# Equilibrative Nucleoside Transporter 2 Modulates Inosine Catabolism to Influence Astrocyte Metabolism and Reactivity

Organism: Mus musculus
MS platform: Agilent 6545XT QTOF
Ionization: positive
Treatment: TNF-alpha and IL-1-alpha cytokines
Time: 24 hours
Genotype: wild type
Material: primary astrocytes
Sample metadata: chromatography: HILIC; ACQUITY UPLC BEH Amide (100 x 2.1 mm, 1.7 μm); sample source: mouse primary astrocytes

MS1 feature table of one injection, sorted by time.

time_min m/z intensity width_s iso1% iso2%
2.58 144.065 5.2e2 11 - -
2.58 211.134 3.5e2 23 - -
2.58 449.358 2.9e2 7 - -
2.59 167.107 1.0e3 44 - -
2.59 100.076 9.9e2 12 - -
2.59 100.040 8.0e2 4 - -
2.59 160.097 8.0e2 5 - -
2.59 74.060 5.9e2 13 - -
2.59 173.091 5.8e2 2 - -
2.59 73.065 4.8e2 10 - -
2.59 114.092 4.0e2 5 - -
2.59 96.045 3.6e2 12 - -
2.59 447.344 3.2e2 16 - -
2.59 399.085 2.7e2 3 - -
2.60 183.102 6.1e2 37 - -
2.60 146.118 4.8e2 11 - -
2.60 155.108 4.8e2 12 - -
2.60 88.076 3.2e2 4 - -
2.60 202.104 2.9e2 12 - -
2.61 169.086 7.2e2 43 - -
2.61 425.362 6.9e2 18 - -
2.61 88.039 5.6e2 23 - -
2.61 75.055 3.9e2 2 - -
2.62 101.060 6.7e2 43 - -
2.62 124.076 6.7e2 4 - -
2.62 78.984 3.8e2 12 - -
2.62 241.002 3.6e2 13 - -
2.62 83.050 3.6e2 13 - -
2.62 327.179 3.3e2 4 - -
2.62 105.072 2.8e2 3 - -
2.62 151.113 2.8e2 4 - -
2.63 140.069 7.4e2 10 - -
2.63 142.122 6.0e2 16 - -
2.63 400.350 3.7e2 5 - -
2.63 218.114 2.9e2 5 - -
2.63 172.096 2.9e2 4 - -
2.63 109.101 6.9e2 42 - -
2.63 156.139 6.7e2 7 - -
2.63 436.090 6.7e2 18 - -
2.63 251.982 5.8e2 43 - -
2.63 195.138 4.6e2 42 - -
2.63 228.090 4.2e2 9 - -
2.63 237.194 4.1e2 16 - -
2.63 304.898 3.5e2 2 - -
2.64 223.976 1.1e3 16 - -
2.64 143.117 1.0e3 13 - -
2.64 109.064 6.9e2 33 - -
2.64 152.107 4.5e2 9 - -
2.64 101.107 4.5e2 4 - -
2.64 444.402 2.9e2 9 - -
2.65 178.086 1.1e3 8 - -
2.65 128.144 9.1e2 6 - -
2.65 144.927 6.7e2 10 - -
2.65 121.101 6.6e2 43 - -
2.66 55.054 7.0e2 22 - -
2.66 413.266 4.7e2 6 - -
2.66 181.125 4.2e2 8 - -
2.66 125.096 4.1e2 3 - -
2.66 226.107 4.1e2 15 - -
2.67 99.055 6.7e2 4 - -
2.67 243.043 5.2e2 4 - -
2.67 250.987 3.3e2 15 - -
2.67 211.134 3.2e2 9 - -
2.68 123.054 1.0e3 10 - -
2.68 136.063 6.3e2 2 - -
2.68 226.180 3.4e2 4 - -
2.68 152.057 3.0e2 2 - -
2.68 145.104 3.0e2 3 - -
2.68 102.128 4.9e2 6 - -
2.68 126.066 4.0e2 8 - -
2.68 103.124 3.9e2 9 - -
2.69 130.086 7.5e2 16 - -
2.69 102.091 4.6e2 16 - -
2.69 393.286 3.8e2 41 - -
2.70 88.087 9.9e2 3 - -
2.70 169.133 3.4e2 13 - -
2.71 420.014 1.1e3 9 - -
2.71 773.075 9.5e2 4 - -
2.71 124.076 7.3e2 9 - -
2.71 295.000 6.9e2 9 - -
2.71 525.043 3.7e2 2 - -
2.71 154.086 3.4e2 11 - -
2.71 127.086 2.9e2 5 - -
2.71 648.058 2.7e2 4 - -
2.71 82.914 2.7e2 5 - -
2.72 108.012 9.9e2 10 - -
2.72 128.018 9.8e2 9 - -
2.72 242.132 6.8e2 5 - -
2.72 108.080 6.4e2 23 - -
2.72 501.064 6.4e2 4 - -
2.72 795.055 5.7e2 4 - -
2.72 670.041 4.1e2 5 - -
2.72 151.113 3.2e2 4 - -
2.72 173.128 2.8e2 2 - -
2.73 123.044 1.4e3 7 - -
2.73 91.054 1.2e3 10 - -
2.73 398.032 1.2e3 7 - -
2.73 222.113 6.8e2 13 - -
2.73 545.028 5.0e2 8 - -
2.73 147.044 4.8e2 7 - -
2.73 121.064 3.9e2 7 - -
2.73 185.127 3.1e2 2 - -
2.73 189.086 8.2e2 4 - -
2.73 119.049 6.9e2 7 - -
2.73 147.077 5.9e2 5 - -
2.73 198.086 4.8e2 4 - -
2.73 296.243 3.2e2 9 - -
2.73 134.098 2.9e2 3 - -
2.74 163.976 6.6e2 9 - -
2.74 303.185 6.0e2 2 - -
2.74 95.049 5.4e2 8 - -
2.74 276.100 4.4e2 7 - -
2.74 129.066 3.9e2 2 - -
2.75 196.179 5.3e2 2 - -
2.75 142.142 5.3e2 6 - -
2.75 110.060 4.6e2 18 - -
2.75 214.190 4.4e2 4 - -
2.75 435.986 4.0e2 8 - -
2.75 114.092 3.3e2 6 - -
2.75 126.091 3.3e2 2 - -
2.76 234.127 1.1e3 2 - -
2.76 73.084 1.1e3 10 - -
2.76 127.024 6.3e2 9 - -
2.76 171.149 3.1e2 5 - -
2.77 103.955 8.6e2 13 - -
2.77 166.134 6.0e2 5 - -
2.77 441.995 5.5e2 9 - -
2.77 330.194 3.2e2 3 - -
2.77 567.009 2.6e2 5 - -
2.78 105.954 3.3e2 7 - -
2.78 457.968 3.2e2 7 - -
2.78 81.913 2.8e2 4 - -
2.78 266.233 1.4e3 5 18 -
2.78 316.981 1.1e3 10 - -
2.78 194.117 9.8e2 45 - -
2.78 174.160 7.1e2 4 - -
2.78 195.122 5.1e2 28 - -
2.78 171.982 3.1e2 6 - -
2.79 155.117 9.1e2 2 - -
2.79 208.180 7.7e2 2 - -
2.79 130.098 6.8e2 2 - -
2.79 335.105 6.4e2 4 - -
2.79 128.107 4.7e2 2 - -
2.79 83.085 4.5e2 17 - -
2.79 230.157 3.3e2 3 - -
2.79 148.097 3.1e2 5 - -
2.81 201.159 7.0e2 2 - -
2.81 463.978 6.0e2 9 - -
2.81 332.956 5.7e2 9 - -
2.81 342.237 4.6e2 8 - -
2.81 261.174 3.9e2 3 - -
2.81 196.143 3.8e2 4 - -
2.82 140.119 9.0e2 2 - -
2.82 479.952 4.3e2 8 - -
2.82 115.087 3.0e2 3 - -
2.89 128.953 8.2e2 6 - -
2.91 342.232 5.7e2 5 - -
2.92 226.091 8.8e2 5 - -
2.92 138.055 8.2e2 4 - -
2.93 250.127 4.5e2 7 - -
2.93 182.082 1.2e3 4 - -
2.93 165.054 1.1e3 5 - -
2.93 143.018 5.0e2 7 - -
2.94 104.082 1.0e3 4 - -
2.94 316.981 1.0e3 8 - -
2.94 91.054 5.9e2 5 - -
2.95 145.050 5.2e2 4 - -
2.96 139.051 5.8e2 5 - -
2.96 144.102 5.7e2 7 - -
2.96 332.956 5.7e2 7 - -
2.96 77.038 4.6e2 4 - -
2.96 149.024 3.2e2 3 - -
2.97 85.910 4.8e2 19 - -
2.97 195.122 4.6e2 5 - -
2.97 122.096 4.5e2 17 - -
2.97 463.977 4.5e2 5 - -
2.97 457.966 3.7e2 5 - -
2.97 116.126 3.3e2 4 - -
2.97 103.123 3.0e2 2 - -
2.98 122.081 9.6e2 7 - -
2.98 441.995 5.0e2 7 - -
2.98 74.096 3.8e2 14 - -
2.98 199.195 3.4e2 4 - -
2.98 95.086 3.3e2 3 - -
2.98 288.289 3.3e2 2 - -
2.98 375.097 3.0e2 4 - -
2.98 237.196 2.8e2 4 - -
2.98 101.060 2.5e2 3 - -
2.98 104.071 1.0e3 7 - -
2.98 95.061 5.7e2 19 - -
2.98 361.189 5.3e2 7 - -
2.98 124.076 5.1e2 7 - -
2.98 223.977 4.4e2 5 - -
2.98 201.100 4.4e2 6 - -
2.98 119.089 4.4e2 19 - -
2.98 196.144 3.9e2 18 - -
2.98 217.229 3.8e2 4 - -
2.98 230.186 3.1e2 2 - -
2.98 156.148 2.6e2 3 - -
2.99 106.087 9.9e2 9 - -
2.99 103.086 6.7e2 5 - -
2.99 359.123 5.2e2 10 - -
2.99 213.207 4.4e2 4 - -
2.99 479.952 4.2e2 5 - -
2.99 105.954 3.4e2 4 - -
2.99 692.020 2.7e2 5 - -
3.00 261.087 9.5e2 4 - -
3.00 219.043 3.3e2 2 - -
3.00 189.018 3.1e2 7 - -
3.00 82.914 2.6e2 2 - -
3.01 420.014 9.5e2 9 - -
3.01 294.999 6.9e2 8 - -
3.01 277.062 5.9e2 4 - -
3.01 435.984 4.6e2 8 - -
3.01 310.965 4.3e2 10 - -
3.02 545.028 6.8e2 7 - -
3.03 795.056 1.1e3 5 - -
3.03 273.016 8.3e2 5 - -
3.03 253.032 6.2e2 3 - -
3.03 283.175 3.4e2 6 - -
3.03 811.027 3.2e2 2 - -
3.03 160.108 2.7e2 3 - -
3.04 626.079 1.3e3 3 - -
3.04 648.060 8.9e2 3 - -
3.04 376.050 8.2e2 3 - -
3.04 413.998 7.0e2 7 - -
3.04 670.041 6.6e2 5 - -
3.04 1023.103 4.8e2 2 - -
3.05 163.974 1.2e3 3 - -
3.05 288.983 6.9e2 8 - -
3.05 539.019 4.9e2 4 - -
3.05 751.094 4.7e2 2 - -
3.05 503.061 3.3e2 2 - -
3.05 797.053 2.9e2 2 - -
3.05 150.001 2.8e2 2 - -
3.05 115.094 2.7e2 5 - -
3.06 183.059 4.1e2 6 - -
3.07 83.911 1.0e3 21 - -
3.07 186.087 1.0e3 6 - -
3.08 186.160 1.2e3 6 - -
3.08 332.956 6.5e2 2 - -
3.08 441.995 5.3e2 2 - -
3.08 112.076 1.5e3 7 - -
3.08 248.149 4.7e2 8 - -
3.08 123.091 3.4e2 6 - -
3.09 123.055 1.2e3 5 - -
3.09 241.154 1.1e3 21 - -
3.09 93.057 4.3e2 9 - -
3.09 78.034 3.6e2 3 - -
3.09 328.223 3.2e2 5 - -
3.10 90.110 8.3e2 13 - -
3.10 245.971 3.2e2 5 - -
3.11 202.101 6.5e2 5 - -
3.11 143.018 5.8e2 10 - -
3.11 304.168 3.7e2 7 - -
3.12 129.102 7.4e2 18 - -
3.12 202.180 6.5e2 20 - -
3.12 97.065 6.0e2 5 - -
3.12 77.038 4.8e2 12 - -
3.13 92.050 1.4e3 10 - -
3.13 98.060 6.9e2 10 - -
3.13 101.008 6.8e2 11 - -
3.13 157.169 6.3e2 11 - -
3.13 124.076 6.2e2 8 - -
3.13 100.076 6.1e2 18 - -
3.13 83.999 3.9e2 8 - -
3.13 81.913 3.5e2 4 - -
3.13 103.123 3.1e2 6 - -
3.13 208.135 1.0e3 11 - -
3.13 198.087 6.4e2 5 - -
3.13 125.071 4.4e2 18 - -
3.13 125.025 3.7e2 6 - -
3.14 222.112 6.8e2 12 - -
3.14 239.223 5.6e2 12 - -
3.14 136.062 3.4e2 7 - -
3.15 210.196 5.3e2 19 - -
3.15 93.070 4.3e2 19 - -
3.15 152.071 4.0e2 18 - -
3.15 71.069 3.5e2 4 - -
3.15 180.978 3.4e2 4 - -
3.15 101.060 3.1e2 7 - -
3.15 84.996 2.8e2 4 - -
3.16 158.093 1.2e3 8 - -
3.16 96.080 1.2e3 20 - -
3.16 103.086 6.8e2 10 - -
3.16 399.346 4.2e2 9 - -
3.16 288.289 3.8e2 12 - -
3.16 149.024 3.8e2 7 - -
3.16 217.118 3.2e2 4 - -
3.16 140.002 2.9e2 4 - -
3.17 110.071 9.4e2 10 - -
3.17 153.138 6.1e2 20 - -
3.17 55.054 5.6e2 12 - -
3.17 112.089 4.0e2 4 - -
3.17 121.040 3.3e2 8 - -
3.17 427.377 3.2e2 6 - -
3.17 225.206 3.2e2 9 - -
3.18 158.996 5.4e2 10 - -
3.18 184.180 4.6e2 19 - -
3.18 296.243 4.3e2 19 - -
3.18 129.066 3.7e2 4 - -
3.18 330.231 3.0e2 10 - -
3.18 109.064 3.0e2 5 - -
3.18 82.065 1.3e3 20 - -
3.18 86.060 1.3e3 11 - -
3.18 130.159 1.1e3 20 - -
3.18 109.076 1.1e3 8 - -
3.18 142.142 9.8e2 21 - -
3.18 223.977 6.3e2 10 - -
3.18 147.077 6.2e2 5 - -
3.18 189.086 5.4e2 4 - -
3.18 126.102 5.3e2 5 - -
3.18 108.080 5.1e2 19 - -
3.18 186.113 3.5e2 3 - -
3.18 251.982 2.9e2 3 - -
3.19 113.115 1.1e3 21 - -
3.19 128.126 9.2e2 21 - -
3.19 81.070 5.9e2 8 - -
3.19 114.066 5.2e2 18 - -
3.19 262.981 4.2e2 7 - -
3.19 99.044 3.7e2 10 - -
3.19 250.891 2.8e2 3 - -
3.20 103.955 1.2e3 11 - -
3.20 335.105 9.4e2 4 - -
3.20 201.102 5.4e2 7 - -
3.20 91.054 3.7e2 11 - -
3.21 194.102 1.3e3 6 - -
3.21 123.081 7.3e2 18 - -
3.21 236.148 5.8e2 5 - -
3.21 167.107 5.8e2 12 - -
3.21 421.328 4.2e2 7 - -
3.21 195.122 3.9e2 6 - -
3.21 100.040 3.9e2 3 - -
3.21 156.149 3.6e2 5 - -
3.21 109.101 3.6e2 7 - -
3.22 194.117 1.0e3 11 - -
3.22 187.108 9.1e2 4 - -
3.22 246.108 8.1e2 5 - -
3.22 261.174 6.2e2 12 - -
3.22 268.090 5.6e2 4 - -
3.22 320.163 2.7e2 2 - -
3.22 229.082 2.5e2 4 - -
3.23 73.085 1.1e3 21 - -
3.23 143.154 8.1e2 20 - -
3.23 169.097 6.1e2 3 - -
3.23 128.070 4.7e2 9 - -
3.23 105.954 4.2e2 12 - -
3.23 172.181 8.8e2 20 - -
3.23 75.092 6.0e2 13 - -
3.23 213.207 5.2e2 13 - -
3.23 229.229 5.0e2 11 - -
3.23 199.196 4.4e2 12 - -
3.23 124.086 3.9e2 11 - -
3.24 214.155 9.3e2 3 - -
3.24 186.197 4.0e2 19 - -
3.24 244.249 3.6e2 2 - -
3.24 200.139 3.3e2 2 - -
3.25 298.813 1.1e3 2 - -
3.25 354.779 8.5e2 2 - -
3.26 372.751 1.3e3 2 - -
3.26 316.785 1.3e3 2 - -
3.27 512.737 9.5e2 2 - -
3.28 180.872 1.2e3 3 - -
3.28 528.770 8.6e2 2 - -
3.28 332.816 6.5e2 2 - -
3.28 430.793 6.1e2 2 - -
3.28 706.693 1.3e3 3 - -
3.28 708.689 1.1e3 2 - -
3.28 292.881 9.9e2 4 - -
3.28 624.747 9.7e2 3 - -
3.28 610.714 9.2e2 2 - -
3.28 316.919 8.3e2 3 - -
3.28 722.724 7.2e2 3 - -
3.28 626.746 7.1e2 2 - -
3.28 756.680 6.0e2 2 - -
3.28 388.860 4.0e2 5 - -
3.28 610.849 3.1e2 4 - -
3.29 804.669 1.4e3 3 54 -
3.29 904.642 1.2e3 2 44 46
3.29 768.729 9.7e2 5 - -
3.29 670.753 8.5e2 4 - -
3.29 902.645 8.1e2 3 74 -
3.29 488.834 7.7e2 4 - -
3.29 1002.619 7.2e2 4 - -
3.29 1000.622 6.0e2 3 - -
3.29 883.677 5.8e2 4 - -
3.29 854.656 5.7e2 2 71 -
3.29 572.777 5.1e2 6 - -
3.29 953.630 4.8e2 2 - -
3.29 724.722 4.6e2 2 - -
3.29 952.631 4.3e2 3 - -
3.29 833.691 4.1e2 2 - -
3.29 1004.609 4.0e2 2 - -
3.29 933.164 2.7e2 2 - -
3.30 584.812 1.4e3 5 - -
3.30 1100.595 1.1e3 4 46 56
3.30 785.702 6.9e2 4 72 -
3.30 586.811 6.8e2 4 - -
3.30 834.689 6.2e2 3 57 -
3.30 884.676 5.7e2 3 - -
